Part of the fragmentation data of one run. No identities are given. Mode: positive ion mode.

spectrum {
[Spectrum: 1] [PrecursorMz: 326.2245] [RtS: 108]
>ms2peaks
213.126(100.0)
214.131(16.5)
116.074(15.3)
86.099(9.5)
70.067(9.0)
183.150(7.3)
190.032(5.6)
110.073(4.4)
215.131(4.3)
229.160(4.3)
98.062(4.2)
}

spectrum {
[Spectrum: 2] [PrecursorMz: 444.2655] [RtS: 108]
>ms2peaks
230.115(100.0)
215.144(44.9)
244.128(18.3)
184.110(17.4)
202.121(15.1)
140.076(13.4)
185.094(10.3)
213.088(9.9)
216.146(9.9)
231.123(9.6)
212.103(8.4)
70.069(8.1)
197.128(6.0)
133.062(5.7)
173.127(5.6)
217.111(5.6)
167.084(5.3)
205.098(5.1)
147.074(5.0)
169.136(4.9)
157.102(4.6)
130.050(4.5)
185.160(4.5)
264.126(4.4)
308.346(4.4)
188.082(4.3)
}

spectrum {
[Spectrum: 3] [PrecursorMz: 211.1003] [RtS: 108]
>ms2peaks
168.071(100.0)
196.065(54.6)
183.091(34.5)
110.073(16.0)
169.073(14.7)
197.067(13.3)
182.088(9.1)
184.098(8.9)
156.081(8.4)
70.069(7.0)
142.054(5.8)
154.081(5.7)
181.085(5.0)
205.098(4.4)
}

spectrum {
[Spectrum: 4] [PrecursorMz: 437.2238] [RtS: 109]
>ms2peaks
203.103(100.0)
136.079(58.7)
207.114(34.5)
204.106(24.5)
137.077(16.2)
188.075(15.2)
187.091(9.5)
70.069(9.3)
98.056(9.3)
177.081(9.0)
270.144(8.3)
110.073(8.0)
164.080(8.0)
189.084(8.0)
170.077(7.8)
174.040(7.8)
251.121(7.8)
231.065(7.3)
237.111(7.3)
253.125(7.3)
131.114(7.0)
211.148(7.0)
268.116(7.0)
119.049(6.8)
157.102(6.8)
195.126(6.8)
229.146(6.8)
395.082(6.8)
}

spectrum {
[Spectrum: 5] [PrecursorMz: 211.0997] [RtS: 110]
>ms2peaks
168.071(100.0)
183.096(32.7)
196.067(21.9)
197.069(14.7)
169.073(9.0)
182.084(5.0)
166.062(4.6)
154.200(4.5)
133.924(4.3)
193.081(4.2)
207.836(4.2)
}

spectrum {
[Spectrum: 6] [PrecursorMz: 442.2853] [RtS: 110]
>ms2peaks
230.117(100.0)
213.095(15.2)
231.119(12.9)
188.074(8.8)
185.170(7.5)
86.095(6.5)
244.130(5.2)
}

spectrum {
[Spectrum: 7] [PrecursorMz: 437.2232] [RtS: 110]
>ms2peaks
203.105(100.0)
136.078(46.8)
204.107(15.8)
207.113(14.3)
217.127(8.2)
277.103(7.4)
165.143(6.8)
188.074(6.8)
70.067(6.4)
205.098(6.3)
209.125(6.3)
312.693(5.9)
338.027(5.9)
155.119(5.8)
189.075(5.8)
208.112(5.4)
213.137(5.4)
320.153(5.4)
222.048(5.3)
313.212(5.1)
166.078(4.9)
146.062(4.8)
167.049(4.8)
211.148(4.4)
234.118(4.4)
183.149(4.3)
326.203(4.1)
368.167(4.1)
}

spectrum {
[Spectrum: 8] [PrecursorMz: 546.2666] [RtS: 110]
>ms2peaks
332.145(100.0)
235.093(33.2)
187.107(23.4)
185.094(23.0)
157.100(15.7)
119.084(8.9)
333.154(8.8)
296.128(8.4)
215.149(7.3)
142.089(6.2)
217.090(5.1)
230.115(5.1)
314.135(5.1)
70.070(4.8)
188.115(4.2)
}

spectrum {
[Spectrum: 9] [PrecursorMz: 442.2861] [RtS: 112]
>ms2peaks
230.117(100.0)
213.092(25.3)
86.099(13.0)
185.169(12.5)
244.132(12.1)
231.117(7.1)
133.064(5.0)
70.068(4.9)
214.091(4.3)
}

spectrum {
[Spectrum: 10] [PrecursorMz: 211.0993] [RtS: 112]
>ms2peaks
168.071(100.0)
196.065(38.5)
183.094(38.4)
169.074(16.2)
182.087(5.6)
184.101(5.2)
}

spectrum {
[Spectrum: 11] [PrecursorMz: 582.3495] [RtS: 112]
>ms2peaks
215.142(100.0)
129.104(58.0)
240.134(46.3)
343.243(18.2)
368.189(17.5)
84.084(16.4)
216.141(12.6)
325.224(11.0)
212.110(10.8)
465.246(9.7)
130.105(9.0)
351.161(8.3)
217.080(7.4)
565.299(7.3)
350.192(6.6)
536.306(6.4)
70.066(6.1)
382.207(6.1)
344.243(5.9)
130.057(5.8)
139.090(5.7)
226.158(5.5)
223.081(5.4)
447.236(4.9)
71.065(4.5)
483.264(4.5)
84.045(4.3)
185.057(4.3)
}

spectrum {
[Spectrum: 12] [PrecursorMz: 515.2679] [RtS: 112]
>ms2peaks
302.136(100.0)
186.128(30.6)
303.138(29.2)
155.082(18.0)
141.104(17.1)
205.086(17.1)
311.173(9.9)
169.102(8.4)
127.087(7.4)
423.447(6.7)
173.092(6.6)
244.132(6.6)
294.169(6.2)
129.105(5.9)
148.065(5.9)
304.136(5.9)
444.235(5.7)
119.098(5.2)
206.090(5.0)
214.127(5.0)
130.058(4.9)
270.113(4.9)
316.163(4.9)
358.207(4.9)
230.104(4.7)
256.131(4.7)
87.054(4.5)
110.073(4.5)
}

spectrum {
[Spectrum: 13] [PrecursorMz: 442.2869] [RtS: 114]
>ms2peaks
230.117(100.0)
244.131(23.2)
213.089(22.0)
70.068(10.5)
86.098(9.7)
185.165(8.4)
231.118(6.4)
173.133(4.4)
}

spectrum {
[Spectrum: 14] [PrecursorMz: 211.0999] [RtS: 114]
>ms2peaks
168.072(100.0)
196.066(39.6)
183.093(36.5)
169.075(13.5)
184.098(8.5)
197.068(6.0)
182.085(5.1)
}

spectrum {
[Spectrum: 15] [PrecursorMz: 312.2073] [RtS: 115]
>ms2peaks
213.124(100.0)
169.138(19.8)
215.140(14.3)
214.131(13.2)
226.160(12.7)
236.121(8.6)
219.122(8.4)
270.962(7.5)
70.073(7.3)
110.073(7.3)
194.086(6.8)
98.062(6.1)
210.075(5.9)
241.251(5.9)
167.148(5.7)
272.212(5.7)
197.126(5.2)
238.118(5.0)
}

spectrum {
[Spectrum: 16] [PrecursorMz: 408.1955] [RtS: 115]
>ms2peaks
245.114(100.0)
213.123(43.0)
136.080(30.5)
116.077(15.6)
183.085(15.4)
251.051(11.7)
227.094(11.1)
246.119(10.6)
224.113(10.1)
233.127(8.8)
182.103(8.5)
204.140(8.5)
70.096(7.4)
98.062(6.9)
171.110(6.6)
214.122(6.6)
268.210(6.6)
120.087(6.4)
327.055(6.4)
155.087(5.8)
181.098(5.8)
253.085(5.8)
153.101(5.6)
225.087(5.6)
244.151(5.6)
262.159(5.6)
383.126(5.6)
209.106(5.3)
}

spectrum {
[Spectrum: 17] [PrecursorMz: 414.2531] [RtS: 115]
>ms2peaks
244.129(100.0)
213.125(81.6)
147.077(21.3)
70.069(18.4)
227.105(18.4)
143.118(15.3)
214.125(14.5)
229.151(10.3)
150.096(10.0)
100.022(9.7)
240.134(9.2)
86.099(8.7)
138.079(8.7)
130.054(8.4)
172.141(8.2)
245.134(8.2)
145.070(7.4)
182.051(7.4)
153.101(7.1)
259.113(7.1)
203.109(6.3)
216.751(6.3)
315.109(6.3)
141.106(5.8)
215.149(5.8)
241.132(5.8)
373.173(5.8)
209.134(5.5)
}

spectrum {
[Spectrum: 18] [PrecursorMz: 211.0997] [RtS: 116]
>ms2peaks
168.071(100.0)
196.065(41.2)
183.093(21.6)
169.073(9.8)
182.083(7.2)
197.071(6.1)
}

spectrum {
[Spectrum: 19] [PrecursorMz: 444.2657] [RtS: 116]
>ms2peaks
244.132(100.0)
230.117(62.0)
147.079(35.6)
173.129(25.9)
213.093(18.2)
227.104(17.3)
130.051(15.1)
169.132(10.9)
231.114(10.4)
245.134(10.2)
86.095(9.7)
70.066(9.5)
197.129(5.9)
201.120(5.6)
167.082(4.9)
185.097(4.7)
198.127(4.5)
133.064(4.0)
}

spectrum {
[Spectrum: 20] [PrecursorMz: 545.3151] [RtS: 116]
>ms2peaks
215.142(100.0)
230.115(78.2)
316.186(29.2)
195.079(18.3)
119.083(17.6)
199.115(17.5)
331.160(11.1)
216.146(8.7)
202.122(8.6)
298.169(6.1)
213.091(6.0)
299.181(5.5)
212.112(5.4)
287.133(5.2)
178.049(5.1)
332.167(5.0)
181.102(4.5)
231.121(4.5)
140.077(4.2)
167.081(4.1)
153.101(4.0)
}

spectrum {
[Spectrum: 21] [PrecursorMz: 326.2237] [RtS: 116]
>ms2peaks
213.124(100.0)
215.133(16.5)
214.130(15.0)
116.074(12.0)
181.048(10.8)
139.084(10.1)
183.154(9.3)
211.144(8.0)
228.081(8.0)
192.031(7.2)
144.067(7.0)
164.088(7.0)
253.089(6.7)
257.065(6.7)
103.054(6.3)
290.101(6.3)
70.064(5.7)
71.071(5.5)
138.094(5.5)
167.156(5.3)
239.147(5.1)
244.141(5.1)
110.081(4.9)
172.052(4.8)
230.117(4.8)
173.041(4.6)
249.146(4.6)
301.125(4.4)
}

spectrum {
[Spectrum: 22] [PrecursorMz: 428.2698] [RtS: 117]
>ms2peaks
244.131(100.0)
147.078(23.0)
245.133(16.2)
86.099(9.4)
314.182(9.4)
217.120(9.3)
157.138(7.3)
227.106(6.8)
101.070(6.6)
158.142(5.9)
130.053(5.7)
303.130(4.4)
197.130(4.2)
}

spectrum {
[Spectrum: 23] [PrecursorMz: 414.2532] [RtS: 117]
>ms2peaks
244.131(100.0)
213.125(29.4)
147.081(14.9)
130.052(12.1)
227.105(11.6)
86.101(8.3)
245.131(8.0)
116.075(4.6)
214.132(4.3)
141.098(4.1)
}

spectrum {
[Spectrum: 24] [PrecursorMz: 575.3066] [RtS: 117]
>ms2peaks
428.215(100.0)
331.163(95.0)
217.138(94.6)
245.131(77.1)
187.107(34.0)
234.115(24.9)
226.127(23.9)
216.108(19.9)
98.062(18.9)
120.084(16.8)
342.195(16.2)
431.246(15.5)
244.135(14.8)
314.137(14.5)
332.162(13.8)
411.349(13.8)
324.168(13.5)
313.148(12.5)
257.126(12.1)
195.113(11.8)
198.129(11.8)
269.098(11.8)
317.183(11.8)
345.142(11.5)
150.057(11.1)
252.122(11.1)
284.128(11.1)
215.172(10.8)
}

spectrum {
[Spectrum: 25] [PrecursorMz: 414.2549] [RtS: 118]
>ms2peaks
244.132(100.0)
147.077(34.0)
213.123(24.0)
130.052(17.1)
227.106(15.6)
143.122(15.4)
245.135(10.3)
70.067(9.6)
86.099(6.3)
214.131(6.0)
131.058(4.5)
}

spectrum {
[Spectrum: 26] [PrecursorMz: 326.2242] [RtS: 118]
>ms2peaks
213.124(100.0)
183.154(11.4)
70.066(10.8)
214.127(6.0)
110.073(5.8)
260.171(5.1)
126.055(4.6)
205.080(4.4)
181.124(4.3)
141.106(4.1)
180.053(4.1)
200.072(4.1)
267.115(4.1)
}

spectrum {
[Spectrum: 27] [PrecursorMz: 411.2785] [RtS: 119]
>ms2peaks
213.126(100.0)
244.132(63.6)
147.077(29.5)
70.067(19.7)
227.107(13.6)
143.119(8.2)
116.075(6.5)
172.162(6.5)
171.150(6.4)
130.054(5.3)
319.663(4.9)
193.128(4.7)
214.137(4.7)
98.061(4.4)
229.155(4.2)
}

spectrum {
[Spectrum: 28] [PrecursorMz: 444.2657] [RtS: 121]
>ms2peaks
244.131(100.0)
147.083(24.3)
173.130(23.8)
86.099(13.3)
231.105(11.4)
227.107(10.4)
201.122(6.5)
230.113(6.5)
70.063(6.4)
226.121(6.4)
245.133(6.1)
130.056(5.9)
342.188(5.4)
254.201(5.2)
169.137(5.0)
213.087(5.0)
261.125(4.4)
327.170(4.1)
}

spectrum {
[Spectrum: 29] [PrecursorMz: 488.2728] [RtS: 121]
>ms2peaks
229.158(100.0)
217.134(74.2)
341.185(63.9)
244.131(39.6)
182.045(33.4)
230.156(16.5)
245.129(16.2)
215.139(15.7)
342.188(15.2)
183.154(14.5)
120.082(13.8)
227.114(13.0)
197.126(12.8)
147.077(12.0)
181.095(11.8)
171.085(11.3)
140.071(9.8)
178.049(9.8)
218.138(9.3)
153.094(9.1)
69.033(8.6)
101.077(8.4)
121.088(8.4)
154.049(8.4)
201.119(8.4)
327.124(8.4)
329.110(8.4)
101.019(8.1)
}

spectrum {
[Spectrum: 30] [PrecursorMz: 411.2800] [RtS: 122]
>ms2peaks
213.127(100.0)
171.152(14.2)
214.128(10.5)
116.075(7.6)
}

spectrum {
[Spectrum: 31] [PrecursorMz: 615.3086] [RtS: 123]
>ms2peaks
247.113(100.0)
369.176(15.9)
248.115(13.6)
240.138(11.0)
129.107(10.5)
351.167(7.7)
249.110(6.5)
209.093(5.6)
222.128(4.7)
352.164(4.7)
181.100(4.7)
286.138(4.4)
333.156(4.4)
466.231(4.1)
}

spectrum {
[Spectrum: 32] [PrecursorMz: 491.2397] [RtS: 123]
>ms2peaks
229.156(100.0)
182.046(65.8)
244.135(50.5)
217.136(43.4)
171.080(33.5)
245.131(29.0)
341.187(18.5)
218.130(17.0)
230.157(16.8)
181.064(16.3)
263.072(16.3)
86.094(14.8)
246.137(14.4)
261.128(14.4)
98.056(14.2)
120.080(12.0)
183.155(11.4)
243.141(11.2)
147.085(11.0)
176.039(11.0)
164.034(10.8)
248.121(8.4)
301.070(8.4)
227.100(8.2)
342.186(8.2)
229.091(8.0)
148.069(7.7)
236.111(7.7)
}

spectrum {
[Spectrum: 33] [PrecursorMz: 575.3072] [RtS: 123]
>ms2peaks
331.161(100.0)
245.131(80.9)
217.133(75.7)
428.220(44.7)
226.120(28.6)
429.217(21.0)
229.151(19.5)
233.124(17.6)
247.128(15.5)
343.175(15.2)
120.083(14.6)
314.140(14.6)
462.241(14.6)
227.102(14.3)
234.110(13.4)
244.137(12.8)
251.139(12.8)
410.186(12.5)
214.128(12.2)
338.156(11.5)
341.194(11.2)
364.166(11.2)
445.257(10.9)
458.207(10.9)
281.095(10.3)
112.082(10.0)
163.075(10.0)
225.127(10.0)
}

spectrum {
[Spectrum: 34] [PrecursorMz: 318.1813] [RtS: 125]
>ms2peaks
300.172(100.0)
227.122(54.2)
244.161(35.9)
120.083(27.4)
185.109(20.2)
181.101(14.1)
84.084(13.0)
135.092(12.2)
173.139(11.4)
217.136(10.9)
301.166(10.9)
98.050(10.6)
147.114(10.6)
228.120(10.6)
267.115(10.1)
86.100(9.3)
142.130(9.3)
183.111(9.3)
155.087(8.5)
241.162(8.5)
102.092(8.2)
103.060(8.0)
130.073(8.0)
200.153(8.0)
282.146(8.0)
283.141(8.0)
199.127(7.7)
202.113(7.7)
}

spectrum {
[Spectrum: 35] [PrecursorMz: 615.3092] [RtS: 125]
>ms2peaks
247.112(100.0)
230.118(26.1)
248.111(24.1)
150.058(22.8)
229.156(21.0)
369.174(20.8)
210.100(18.2)
181.098(17.2)
340.201(17.2)
351.164(17.2)
215.146(16.1)
412.177(15.4)
339.201(14.4)
258.111(14.1)
358.143(12.8)
368.160(12.6)
240.110(12.3)
226.112(11.8)
212.112(10.8)
322.152(10.8)
195.073(10.5)
342.684(10.3)
169.138(10.0)
314.160(10.0)
300.109(9.7)
370.168(9.7)
129.107(9.5)
213.122(9.0)
}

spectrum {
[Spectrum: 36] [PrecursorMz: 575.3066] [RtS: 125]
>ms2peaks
428.214(100.0)
217.135(78.1)
245.129(57.5)
226.123(53.8)
331.170(39.9)
429.218(33.9)
70.070(33.5)
216.107(26.9)
215.142(24.3)
313.155(23.9)
323.171(21.6)
332.173(21.3)
120.081(16.6)
229.148(15.3)
209.079(14.6)
260.161(14.6)
247.135(13.6)
147.112(13.3)
188.113(12.6)
98.062(12.3)
121.095(12.3)
243.196(12.3)
213.122(11.6)
215.075(11.6)
233.109(11.6)
314.669(11.6)
183.114(11.3)
234.108(11.3)
}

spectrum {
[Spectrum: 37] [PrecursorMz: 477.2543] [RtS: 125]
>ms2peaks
229.156(100.0)
214.054(45.1)
168.069(34.1)
151.062(33.8)
185.090(27.8)
237.125(27.8)
378.134(26.5)
369.219(24.6)
249.096(22.7)
157.096(22.4)
188.032(21.1)
376.192(21.1)
474.990(17.7)
183.148(16.4)
215.059(13.9)
379.137(13.9)
231.078(13.6)
264.144(12.6)
187.103(12.3)
124.038(11.7)
205.055(11.7)
360.118(11.7)
233.066(11.4)
243.136(11.4)
356.087(11.4)
101.073(11.0)
218.095(10.7)
265.119(10.7)
}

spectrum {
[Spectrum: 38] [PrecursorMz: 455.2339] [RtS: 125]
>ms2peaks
215.142(100.0)
245.117(22.4)
169.130(16.7)
159.078(12.1)
167.084(11.6)
216.146(10.5)
242.084(10.3)
124.073(9.1)
168.089(8.9)
195.077(8.9)
71.071(8.4)
179.122(7.8)
263.109(7.5)
374.143(7.3)
87.102(6.8)
132.104(6.8)
182.077(6.8)
191.079(6.8)
203.113(6.8)
247.128(6.8)
210.103(6.6)
177.072(6.4)
314.171(6.4)
70.064(6.2)
453.227(6.2)
225.164(5.9)
237.121(5.9)
241.091(5.9)
}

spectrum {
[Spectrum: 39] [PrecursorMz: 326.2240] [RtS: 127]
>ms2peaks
213.125(100.0)
116.073(14.6)
183.150(14.5)
185.169(9.8)
214.119(9.6)
86.100(9.0)
229.155(8.9)
70.066(8.1)
98.062(5.6)
215.135(5.1)
146.032(4.2)
}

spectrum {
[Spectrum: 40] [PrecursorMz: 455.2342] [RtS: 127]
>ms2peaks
215.142(100.0)
245.120(11.2)
216.144(10.8)
223.069(8.3)
241.091(7.9)
292.130(7.8)
167.084(7.7)
129.071(6.7)
70.068(6.6)
84.044(5.2)
181.097(5.1)
213.087(5.0)
169.134(4.5)
217.141(4.2)
}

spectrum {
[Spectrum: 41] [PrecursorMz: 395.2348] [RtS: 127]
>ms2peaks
266.127(100.0)
110.074(83.3)
155.094(39.8)
217.121(23.4)
70.065(20.8)
249.095(19.4)
244.138(14.6)
204.077(13.7)
248.116(12.3)
300.142(11.8)
193.111(9.5)
322.175(9.5)
207.125(9.3)
282.134(9.3)
307.005(9.3)
361.992(9.3)
152.086(8.8)
195.073(8.6)
334.192(8.6)
138.069(8.1)
184.061(8.1)
245.114(8.1)
339.209(7.9)
182.095(7.6)
187.109(7.4)
223.160(7.4)
274.119(7.4)
346.182(7.2)
}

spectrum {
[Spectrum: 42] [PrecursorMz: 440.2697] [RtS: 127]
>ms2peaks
212.107(100.0)
167.081(41.4)
184.110(32.9)
327.169(31.2)
196.067(30.4)
211.143(21.9)
195.077(20.0)
116.071(19.2)
213.098(18.1)
183.152(17.8)
300.174(14.2)
309.156(14.0)
230.117(12.6)
98.062(11.8)
229.165(11.8)
310.146(11.0)
215.135(10.7)
185.100(10.4)
297.135(10.4)
171.112(9.6)
236.141(9.6)
243.136(9.3)
168.080(9.0)
234.161(9.0)
280.168(9.0)
239.161(8.8)
292.135(8.8)
181.081(8.5)
}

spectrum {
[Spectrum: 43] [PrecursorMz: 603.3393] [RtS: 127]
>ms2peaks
244.131(100.0)
197.133(19.9)
169.139(15.3)
245.133(11.7)
407.195(11.0)
136.078(10.2)
147.077(6.8)
215.140(5.0)
227.108(4.7)
233.137(4.6)
261.126(4.4)
}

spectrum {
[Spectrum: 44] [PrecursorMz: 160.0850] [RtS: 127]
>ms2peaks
117.064(100.0)
77.044(49.4)
89.040(45.5)
131.071(45.5)
118.066(41.6)
130.072(40.3)
116.050(39.0)
95.050(37.7)
91.054(29.9)
90.047(28.6)
120.046(26.0)
141.076(26.0)
95.131(24.7)
143.069(23.4)
}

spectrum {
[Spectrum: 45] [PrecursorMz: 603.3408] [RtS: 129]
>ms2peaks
244.133(100.0)
197.132(17.7)
147.078(12.1)
169.137(9.3)
245.137(8.4)
136.078(7.7)
261.128(7.3)
407.194(7.3)
227.106(6.3)
233.131(5.0)
360.203(4.7)
504.248(4.0)
}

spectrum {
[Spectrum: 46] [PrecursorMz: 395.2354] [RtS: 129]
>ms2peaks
266.128(100.0)
217.122(65.8)
155.094(51.0)
110.076(33.1)
249.101(31.0)
70.070(26.2)
120.084(22.1)
363.174(17.3)
314.173(16.0)
245.115(15.4)
199.109(14.2)
178.134(12.1)
275.186(11.9)
176.081(11.7)
126.055(11.0)
156.105(10.2)
248.117(10.2)
260.181(9.2)
221.101(9.0)
254.120(9.0)
252.163(8.8)
345.177(8.5)
218.125(8.3)
339.212(8.3)
236.121(8.1)
193.114(7.9)
302.155(7.9)
322.135(7.9)
}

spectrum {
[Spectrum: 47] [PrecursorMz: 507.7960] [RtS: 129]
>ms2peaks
217.121(100.0)
314.174(50.7)
363.184(43.1)
474.210(38.3)
266.123(33.2)
181.100(31.3)
208.112(28.0)
235.126(27.2)
110.074(25.0)
328.186(24.8)
213.125(22.0)
70.067(21.5)
346.160(21.5)
155.093(20.0)
237.113(18.7)
328.683(15.9)
296.168(15.1)
345.169(14.6)
315.181(14.2)
267.130(13.8)
473.219(11.8)
364.181(11.6)
249.100(11.0)
191.091(10.6)
198.130(10.6)
491.231(10.3)
218.123(9.7)
476.267(9.5)
}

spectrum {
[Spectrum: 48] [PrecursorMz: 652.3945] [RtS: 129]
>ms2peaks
314.174(100.0)
217.120(35.8)
208.111(18.6)
339.205(16.0)
315.177(15.9)
322.178(14.5)
209.097(12.5)
634.352(11.3)
181.098(8.6)
321.193(8.3)
276.174(7.9)
218.120(5.3)
211.152(5.3)
635.359(5.3)
226.118(5.1)
428.260(4.9)
183.149(4.5)
391.238(4.4)
}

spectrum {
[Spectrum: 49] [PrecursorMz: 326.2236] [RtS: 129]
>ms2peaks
183.154(100.0)
213.124(53.7)
229.155(43.4)
116.073(41.1)
172.045(36.9)
70.068(33.7)
208.109(26.9)
180.114(23.2)
184.155(22.2)
185.165(21.7)
276.166(19.5)
215.147(19.0)
321.198(17.0)
210.103(15.5)
211.145(15.3)
207.102(14.5)
86.098(14.3)
181.093(14.0)
71.071(12.8)
146.030(12.8)
156.105(12.6)
322.177(11.8)
198.129(10.6)
129.100(9.4)
171.066(8.9)
192.079(8.4)
117.075(8.1)
164.080(7.6)
}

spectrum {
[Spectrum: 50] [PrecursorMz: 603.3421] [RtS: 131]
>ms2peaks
244.133(100.0)
197.132(13.3)
245.134(11.3)
147.079(10.1)
169.136(8.1)
407.193(7.4)
261.125(5.8)
136.079(4.9)
233.135(4.1)
360.195(4.1)
}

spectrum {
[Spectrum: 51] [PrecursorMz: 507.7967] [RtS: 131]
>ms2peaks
217.121(100.0)
314.176(86.3)
474.208(56.2)
346.157(54.8)
363.178(52.0)
266.127(48.9)
208.111(33.5)
300.145(31.7)
473.220(29.8)
110.071(22.9)
446.215(22.2)
315.177(21.8)
491.245(21.8)
155.093(20.7)
70.069(19.2)
345.170(19.0)
328.188(18.3)
237.121(17.7)
328.685(17.6)
327.157(17.0)
195.110(16.7)
181.099(15.2)
218.129(15.2)
191.084(14.9)
238.128(14.5)
209.098(13.3)
246.131(13.1)
272.147(12.8)
}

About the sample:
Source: Pseudomonas aeruginosa
Mass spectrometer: microTOF LC
Study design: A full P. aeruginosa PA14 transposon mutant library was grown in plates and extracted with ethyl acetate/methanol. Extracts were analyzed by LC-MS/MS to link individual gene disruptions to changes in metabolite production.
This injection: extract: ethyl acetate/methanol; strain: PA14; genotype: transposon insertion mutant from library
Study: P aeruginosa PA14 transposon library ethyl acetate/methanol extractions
